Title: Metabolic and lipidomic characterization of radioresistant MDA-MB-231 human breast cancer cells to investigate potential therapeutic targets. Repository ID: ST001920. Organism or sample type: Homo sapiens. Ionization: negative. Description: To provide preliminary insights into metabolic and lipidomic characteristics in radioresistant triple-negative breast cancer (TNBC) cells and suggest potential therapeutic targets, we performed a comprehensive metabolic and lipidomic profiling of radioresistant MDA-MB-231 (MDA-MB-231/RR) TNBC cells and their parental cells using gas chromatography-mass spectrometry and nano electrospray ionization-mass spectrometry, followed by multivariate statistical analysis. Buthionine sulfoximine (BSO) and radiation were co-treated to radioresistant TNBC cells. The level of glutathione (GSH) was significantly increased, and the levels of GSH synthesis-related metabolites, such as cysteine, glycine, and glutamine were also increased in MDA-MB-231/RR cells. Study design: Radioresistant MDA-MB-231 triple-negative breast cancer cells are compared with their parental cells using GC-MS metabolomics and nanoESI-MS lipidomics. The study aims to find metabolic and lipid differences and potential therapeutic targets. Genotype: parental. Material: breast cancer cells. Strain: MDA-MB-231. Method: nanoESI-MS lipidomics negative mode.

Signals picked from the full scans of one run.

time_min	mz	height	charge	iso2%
0.67	509.2	7.5e3	1	-
0.68	586.6	7.7e3	-	-
0.68	594.2	9.7e3	-	-
0.68	587.3	8.8e3	-	-
0.68	885.6	1.1e4	-	-
0.68	535.5	9.9e3	-	-
0.68	536.1	9.1e3	-	-
0.68	562.2	1.2e4	-	-
0.68	760.0	9.0e3	-	-
0.69	560.8	8.6e3	-	-
0.69	564.4	1.2e4	-	-
0.69	885.6	1.1e4	-	-
0.69	610.9	7.4e3	-	-
0.70	565.6	6.8e3	-	-
0.70	584.5	1.4e4	-	-
0.70	559.0	7.3e3	-	-
0.71	565.0	1.3e4	-	-
0.71	536.0	9.0e3	-	-
0.71	562.8	1.7e4	-	-
0.71	566.2	8.6e3	-	-
0.72	788.3	1.1e4	-	-
0.72	785.4	8.9e3	-	-
0.72	564.1	1.4e4	-	-
0.72	747.6	7.9e3	1	-
0.72	587.3	7.2e3	-	-
0.72	586.9	1.1e4	-	-
0.72	536.2	8.2e3	-	-
0.73	786.3	1.3e4	-	-
0.73	534.8	1.2e4	-	-
0.73	585.0	1.5e4	-	-
0.73	760.6	9.8e3	1	-
0.73	747.6	7.6e3	-	-
0.73	787.4	9.1e3	-	-
0.73	583.9	6.9e3	-	-
0.73	808.0	6.9e3	1	-
0.74	887.6	8.0e3	1	-
0.74	509.1	6.8e3	-	-
0.74	561.9	9.0e3	-	-
0.74	887.6	7.4e3	1	-
0.74	535.1	1.3e4	-	-
